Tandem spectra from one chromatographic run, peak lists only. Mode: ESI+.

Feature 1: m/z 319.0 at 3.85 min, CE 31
141.2   13
150.3   4
167.1   20
168.3   4
188.3   10
213.3   4
221.2   6
246.1   4
261.2   7
262.2   7
272.1   56
273.2   21
274.2   4
275.0   5
276.1   8
277.2   8
286.1   11
287.0   4
288.2   9
290.4   5
298.4   5
300.1   100
301.2   35
302.3   7
303.3   4
305.1   5
310.1   6
311.0   5

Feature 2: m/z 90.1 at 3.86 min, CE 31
58.1   4
60.9   28
62.0   94
72.1   100
73.2   2
90.2   3

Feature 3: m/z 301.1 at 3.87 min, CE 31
133.1   52
134.1   100
135.2   2
270.2   3
271.2   10

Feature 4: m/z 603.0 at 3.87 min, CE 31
301.2   32
302.1   100
303.0   51
332.2   13
357.4   7
407.8   8
433.7   11
434.4   14
435.7   7
455.2   9
490.5   16
491.3   16
498.4   10
500.2   8
504.5   12
513.2   7
516.3   8
517.5   9
546.3   10
554.4   12
558.4   12
572.6   11
573.6   8
574.3   13
583.4   13
584.5   12
585.4   18
603.3   8

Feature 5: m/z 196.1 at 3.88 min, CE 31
149.3   9
150.1   100
163.1   10
164.0   23

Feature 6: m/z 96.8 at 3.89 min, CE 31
55.2   54
68.2   6
69.2   74
79.1   100
81.4   19
97.1   23

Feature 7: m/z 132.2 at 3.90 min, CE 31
86.1   100

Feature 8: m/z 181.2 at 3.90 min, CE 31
132.3   3
133.2   56
134.2   100
135.1   28
136.1   2
138.2   1
149.0   15
161.0   2
162.0   3
163.1   4
164.2   1

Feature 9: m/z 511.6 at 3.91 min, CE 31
177.2   4
199.2   3
207.6   5
221.1   6
229.6   11
243.1   4
251.1   2
251.8   13
265.1   4
273.6   16
295.5   10
309.0   2
317.5   5
339.3   4
353.1   2
361.0   1
361.7   2
397.2   2
405.0   2
405.9   2
427.7   2
449.5   3
450.3   3
458.7   9
459.4   2
480.9   11
494.3   100
502.7   12

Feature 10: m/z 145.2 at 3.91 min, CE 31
85.1   100
86.1   7
99.1   3
103.1   4
127.0   48

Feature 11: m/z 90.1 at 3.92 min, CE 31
57.2   3
58.2   3
59.9   5
60.9   8
61.9   86
72.1   100
73.2   9
90.0   2

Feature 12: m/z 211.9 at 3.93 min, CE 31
105.1   8
123.2   7
137.2   5
139.3   5
141.1   10
149.1   81
150.3   13
151.1   16
152.1   8
153.1   7
155.1   8
165.1   11
166.1   32
167.1   12
168.0   7
169.1   17
175.2   19
176.1   7
177.2   5
179.0   23
180.1   16
181.2   12
183.1   23
184.2   9
185.0   7
193.1   100
194.1   53
195.1   21

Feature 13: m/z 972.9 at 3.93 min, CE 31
588.2   4
631.7   4
654.5   5
655.5   8
687.5   40
693.5   12
694.2   3
731.3   68
736.5   11
755.0   92
756.7   4
790.4   6
834.8   7
866.6   100
871.9   4
881.3   4
886.5   4
890.3   7
891.1   4
903.3   12
922.4   4
926.2   10
927.5   7
939.7   4
940.8   4
946.2   53
947.3   10
948.0   5

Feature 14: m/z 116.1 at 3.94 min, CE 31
70.1   100
71.2   1
84.1   4
88.2   1
97.0   1
116.0   1

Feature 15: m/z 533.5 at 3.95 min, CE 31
177.1   5
199.2   3
207.6   5
221.0   10
229.7   15
243.1   4
251.5   15
265.1   5
273.7   19
295.4   13
296.2   2
309.2   3
317.7   8
339.8   4
353.2   3
361.4   4
383.4   3
396.9   3
405.4   3
427.5   2
449.4   2
471.3   2
472.3   4
480.8   13
494.2   3
502.8   13
516.3   100
524.7   6

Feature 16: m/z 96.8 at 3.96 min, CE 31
55.2   33
67.2   5
69.1   100
79.1   8
97.1   5

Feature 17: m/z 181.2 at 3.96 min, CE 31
132.2   3
133.2   61
134.1   100
135.1   24
136.1   2
138.2   1
149.0   15
160.9   2
162.0   4
163.1   5
164.1   1

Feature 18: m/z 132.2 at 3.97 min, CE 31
86.1   100
103.1   1
104.1   1
113.1   1
114.2   1

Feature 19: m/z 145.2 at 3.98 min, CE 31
85.1   100
86.1   7
99.1   3
103.1   5
127.1   49

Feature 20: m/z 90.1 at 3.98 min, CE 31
57.2   2
58.1   2
59.4   2
60.7   11
61.4   19
62.0   97
72.1   100
73.3   2
90.3   4

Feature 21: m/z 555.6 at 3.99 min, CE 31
177.2   6
199.1   6
207.5   7
221.1   14
229.7   15
243.0   8
250.9   3
251.5   20
265.0   7
272.9   3
273.6   16
294.9   2
295.5   16
309.0   4
317.4   12
339.6   4
353.1   4
383.6   3
405.4   5
427.6   4
441.3   2
449.6   3
493.5   5
494.2   6
502.8   17
516.0   3
524.9   18
538.3   100

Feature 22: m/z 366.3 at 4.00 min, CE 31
229.2   2
231.2   1
246.3   2
264.2   8
265.3   1
292.2   5
293.3   7
294.3   1
305.3   5
320.3   100
321.3   22
322.3   8
323.3   1

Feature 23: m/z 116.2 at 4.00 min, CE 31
70.1   100
71.1   2
84.1   5
98.3   1
116.2   1

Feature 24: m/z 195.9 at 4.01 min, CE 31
89.1   2
133.2   2
134.2   5
135.1   4
136.2   1
137.1   3
138.1   3
139.1   1
149.1   2
150.1   3
151.1   3
152.3   1
153.3   4
154.2   7
163.3   24
164.0   100
167.0   2
168.2   3
177.1   9
178.1   11
179.1   5
181.5   2

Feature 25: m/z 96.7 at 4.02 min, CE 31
55.4   12
56.3   4
67.2   6
68.4   56
69.2   100
70.3   15
79.1   39

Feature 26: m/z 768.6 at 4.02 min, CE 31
399.4   7
442.3   3
512.6   5
516.5   3
521.6   40
525.5   3
555.4   9
556.5   3
574.9   30
578.1   36
579.2   10
609.0   3
622.5   10
623.3   3
630.8   3
631.5   100
681.0   3
683.4   5
690.3   3
701.1   3
707.2   23
708.2   9
718.7   5
724.6   20
725.4   4
730.6   8
756.0   3
756.7   10

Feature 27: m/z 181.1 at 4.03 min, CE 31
123.1   1
132.2   3
133.2   58
134.1   100
135.1   24
136.1   2
138.3   1
149.0   10
160.9   2
162.0   3
163.0   5
164.2   1

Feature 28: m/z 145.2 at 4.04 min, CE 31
85.1   100
86.1   7
99.1   3
101.1   1
103.2   4
127.1   46

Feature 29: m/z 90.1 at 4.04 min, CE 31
57.2   1
58.3   2
59.7   2
60.8   15
61.9   70
70.8   1
72.1   100
73.2   2
90.2   4

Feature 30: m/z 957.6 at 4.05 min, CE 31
614.2   28
636.7   85
637.6   27
700.0   25
794.4   55
799.2   33
802.1   32
822.3   42
823.6   28
874.9   42
888.4   70
889.8   34
891.0   40
898.6   47
900.2   51
912.1   66
914.2   34
915.9   49
920.7   34
922.2   45
923.4   44
924.9   47
928.7   27
932.1   25
938.4   52
941.1   25
942.9   100
945.1   34

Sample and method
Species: Rattus norvegicus
Acquired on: Thermo Q Exactive Orbitrap
Material: brain tissue
Method: positive mode, reversed phase C18-PFP
Run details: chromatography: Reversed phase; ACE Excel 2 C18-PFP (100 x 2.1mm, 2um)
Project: Cocaine administration and withdrawal
